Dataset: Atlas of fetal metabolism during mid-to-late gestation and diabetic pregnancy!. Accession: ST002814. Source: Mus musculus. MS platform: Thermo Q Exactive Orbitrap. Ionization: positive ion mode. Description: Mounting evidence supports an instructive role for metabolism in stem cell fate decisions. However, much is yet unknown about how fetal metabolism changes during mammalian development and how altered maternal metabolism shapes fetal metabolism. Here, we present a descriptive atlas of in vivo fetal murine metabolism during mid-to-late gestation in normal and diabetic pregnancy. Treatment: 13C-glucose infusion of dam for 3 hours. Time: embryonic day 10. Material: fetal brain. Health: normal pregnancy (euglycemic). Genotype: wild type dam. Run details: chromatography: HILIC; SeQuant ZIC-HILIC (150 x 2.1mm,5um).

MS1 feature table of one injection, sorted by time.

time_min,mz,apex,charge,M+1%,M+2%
5.64,400.1140,4.1e4,-,-,-
5.64,116.1434,3.1e4,-,-,-
5.64,187.0711,2.4e4,-,-,-
5.64,358.1059,2.3e4,-,-,-
5.64,196.0802,2.0e4,-,-,-
5.64,338.1548,2.0e4,-,-,-
5.64,127.0502,1.7e4,-,-,-
5.64,84.0813,1.6e4,-,-,-
5.64,218.1132,1.4e4,-,-,-
5.64,348.9888,1.3e4,-,-,-
5.64,238.0741,1.3e4,-,-,-
5.64,177.0866,1.3e4,-,-,-
5.64,197.0531,1.3e4,-,-,-
5.64,171.0528,1.2e4,-,-,-
5.64,130.1253,1.1e4,-,-,-
5.69,118.0993,7.1e4,-,-,-
5.69,257.0738,6.1e4,-,-,-
5.69,174.0384,4.3e4,-,-,-
5.69,482.1540,4.2e4,-,-,-
5.69,267.0582,3.3e4,-,-,-
5.69,172.0367,3.0e4,-,-,-
5.69,166.0722,2.6e4,-,-,-
5.69,216.1228,2.3e4,-,-,-
5.69,273.0477,2.1e4,-,-,-
5.69,167.0912,2.1e4,-,-,-
5.69,130.1591,1.8e4,-,-,-
5.69,162.0500,1.7e4,-,-,-
5.69,176.9922,1.3e4,-,-,-
5.69,286.1141,1.2e4,-,-,-
5.69,244.0788,1.2e4,-,-,-
5.75,316.1150,1.0e5,-,-,-
5.75,167.1541,2.3e4,-,-,-
5.75,103.0506,1.7e4,-,-,-
5.80,173.0918,1.1e5,1,9,-
5.80,267.1193,1.0e5,1,17,-
5.80,203.1386,2.3e4,-,-,-
5.80,190.0123,1.7e4,-,-,-
5.80,171.0886,1.6e4,-,-,-
5.85,120.0840,9.8e4,-,-,-
5.85,350.1547,2.6e4,-,-,-
5.85,786.1610,1.5e4,-,-,-
5.90,189.1230,1.3e5,1,11,-
5.90,212.1309,8.1e4,-,-,-
5.90,198.0886,3.3e4,-,-,-
5.90,253.1152,2.3e4,-,-,-
5.90,216.0661,1.5e4,-,-,-
5.90,282.2208,1.4e4,-,-,-
5.90,95.0608,8.9e3,-,-,-
5.96,354.2013,9.2e4,1,21,-
5.96,160.0342,8.8e4,-,-,-
5.96,286.1753,6.1e4,-,-,-
5.96,154.0263,4.2e4,-,-,-
5.96,309.1469,3.7e4,-,-,-
5.96,371.1213,2.9e4,-,-,-
5.96,416.0270,2.7e4,-,-,-
5.96,244.1286,1.8e4,-,-,-
5.96,318.9380,1.2e4,-,-,-
6.01,116.0625,1.5e5,-,-,-
6.01,219.1335,7.8e4,-,-,-
6.01,248.1235,7.1e4,-,-,-
6.01,284.0982,5.3e4,-,-,-
6.01,212.0646,4.9e4,-,-,-
6.01,157.0971,3.7e4,-,-,-
6.01,731.2378,3.6e4,1,64,-
6.01,498.2791,2.8e4,-,-,-
6.07,136.0756,1.3e5,-,-,-
6.07,115.0505,1.0e5,-,-,-
6.07,306.0800,2.4e4,-,-,-
6.07,272.0793,2.0e4,-,-,-
6.07,297.1439,1.9e4,-,-,-
6.07,119.0491,1.9e4,-,-,-
6.07,252.0480,1.3e4,-,-,-
6.07,260.1964,1.0e4,-,-,-
6.07,224.0912,1.0e4,-,-,-
6.12,146.0809,1.0e5,-,-,-
6.12,165.0545,1.0e5,-,-,-
6.12,161.0918,7.9e4,-,-,-
6.12,226.0446,4.7e4,-,-,-
6.12,204.0628,3.9e4,-,-,-
6.12,155.0425,2.6e4,-,-,-
6.12,288.2021,2.6e4,-,-,-
6.12,434.0378,2.4e4,-,-,-
6.12,220.0926,2.0e4,-,-,-
6.18,254.1229,1.5e5,-,-,-
6.18,160.1251,7.7e4,-,-,-
6.18,122.0954,4.7e4,-,-,-
6.18,350.1008,4.7e4,-,-,-
6.18,279.1004,4.1e4,-,-,-
6.18,122.1167,4.1e4,-,-,-
6.18,147.0439,3.1e4,-,-,-
6.18,338.0737,1.9e4,-,-,-
6.18,291.0678,1.6e4,-,-,-
6.18,123.0442,1.4e4,-,-,-
6.23,160.1103,1.3e5,-,-,-
6.23,160.1862,1.1e5,-,-,-
6.23,162.1234,1.1e5,-,-,-
6.23,371.1119,3.6e4,-,-,-
6.23,146.1645,3.4e4,-,-,-
6.23,160.1200,3.1e4,-,-,-
6.23,393.1680,2.7e4,-,-,-
6.23,150.1205,1.7e4,-,-,-
6.23,342.1388,1.7e4,-,-,-
6.23,405.1980,1.6e4,-,-,-
6.23,85.0282,1.3e4,-,-,-
6.28,201.1230,7.7e4,-,-,-
6.28,188.0349,6.0e4,-,-,-
6.28,163.0921,5.8e4,-,-,-
6.28,122.0451,5.3e4,-,-,-
6.28,161.1302,5.0e4,-,-,-
6.28,445.1638,4.4e4,-,-,-
6.28,175.0575,3.5e4,-,-,-
6.28,203.1023,2.9e4,-,-,-
6.28,347.0940,2.8e4,-,-,-
6.28,200.0582,2.8e4,-,-,-
6.28,89.1078,2.7e4,-,-,-
6.28,400.8863,2.4e4,-,-,-
6.28,166.0856,2.1e4,-,-,-
6.28,170.0671,2.1e4,-,-,-
6.28,189.1483,1.9e4,-,-,-
6.28,290.2683,1.8e4,-,-,-
6.28,223.0961,1.8e4,-,-,-
6.28,117.0660,1.6e4,-,-,-
6.28,99.0556,1.3e4,-,-,-
6.34,197.0894,1.5e5,-,-,-
6.34,162.1011,1.4e5,-,-,-
6.34,160.1265,1.1e5,-,-,-
6.34,160.1570,9.8e4,-,-,-
6.34,160.1120,9.1e4,-,-,-
6.34,160.1388,8.1e4,-,-,-
6.34,364.1164,7.9e4,-,-,-
6.34,86.0606,6.4e4,-,-,-
6.34,155.1542,4.6e4,-,-,-
6.34,203.1388,4.6e4,-,-,-
6.34,160.1057,3.1e4,-,-,-
6.34,128.9535,2.9e4,-,-,-
6.34,102.0917,2.8e4,-,-,-
6.34,401.2469,2.6e4,-,-,-
6.34,141.1133,2.4e4,-,-,-
6.34,232.1175,2.0e4,-,-,-
6.34,434.3334,1.9e4,-,-,-
6.34,159.0764,1.8e4,-,-,-
6.34,353.1545,1.8e4,-,-,-
6.34,235.1689,1.7e4,-,-,-
6.34,83.0609,1.6e4,-,-,-
6.39,160.1544,1.3e5,-,-,-
6.39,276.1953,8.5e4,1,21,-
6.39,163.1374,5.4e4,-,-,-
6.39,162.0608,4.2e4,-,-,-
6.39,247.1284,4.2e4,-,-,-
6.39,160.1424,3.7e4,-,-,-
6.39,146.0703,3.5e4,-,-,-
6.39,213.0634,3.2e4,-,-,-
6.39,471.1609,3.2e4,-,-,-
6.39,256.0586,3.2e4,-,-,-
6.39,146.1361,2.5e4,-,-,-
6.39,596.2148,2.5e4,-,-,-
6.39,104.0591,2.2e4,-,-,-
6.39,146.0978,2.1e4,-,-,-
6.39,104.0820,2.1e4,-,-,-
6.39,169.1333,1.9e4,-,-,-
6.39,201.1120,1.6e4,-,-,-
6.45,152.0471,8.6e4,-,-,-
6.45,276.0474,5.0e4,-,-,-
6.45,341.1547,3.6e4,-,-,-
6.45,116.1435,3.3e4,-,-,-
6.45,157.0859,2.9e4,-,-,-
6.45,160.1605,2.4e4,-,-,-
6.45,382.1995,2.3e4,-,-,-
6.45,180.0441,2.1e4,-,-,-
6.45,243.1371,2.0e4,-,-,-
6.45,154.0497,2.0e4,-,-,-
6.45,110.0351,1.6e4,-,-,-
6.45,236.1496,1.6e4,-,-,-
6.45,131.1066,1.3e4,-,-,-
6.50,192.1229,7.7e4,-,-,-
6.50,203.0524,7.2e4,-,-,-
6.50,164.0665,6.7e4,-,-,-
6.50,213.0939,6.1e4,-,-,-
6.50,197.0783,3.5e4,-,-,-
6.50,181.0079,2.7e4,-,-,-
6.50,221.0180,2.6e4,-,-,-
6.50,396.9152,2.5e4,-,-,-
6.50,274.1755,2.4e4,-,-,-
6.50,104.0596,2.2e4,-,-,-
6.50,266.1230,2.0e4,-,-,-
6.50,128.0455,1.6e4,-,-,-
6.50,415.2105,1.6e4,-,-,-
6.50,143.0394,1.5e4,-,-,-
6.50,291.0210,1.3e4,-,-,-
6.56,269.0392,5.4e4,-,-,-
6.56,342.2014,3.7e4,-,-,-
6.56,175.0964,3.4e4,-,-,-
6.56,352.1006,2.4e4,-,-,-
6.56,262.1285,1.9e4,-,-,-
6.56,104.0827,1.6e4,-,-,-
6.56,344.0898,1.5e4,-,-,-
6.56,153.1384,1.4e4,-,-,-
6.56,207.1337,1.2e4,-,-,-
6.56,118.1204,1.2e4,-,-,-
6.61,212.1355,3.6e4,-,-,-
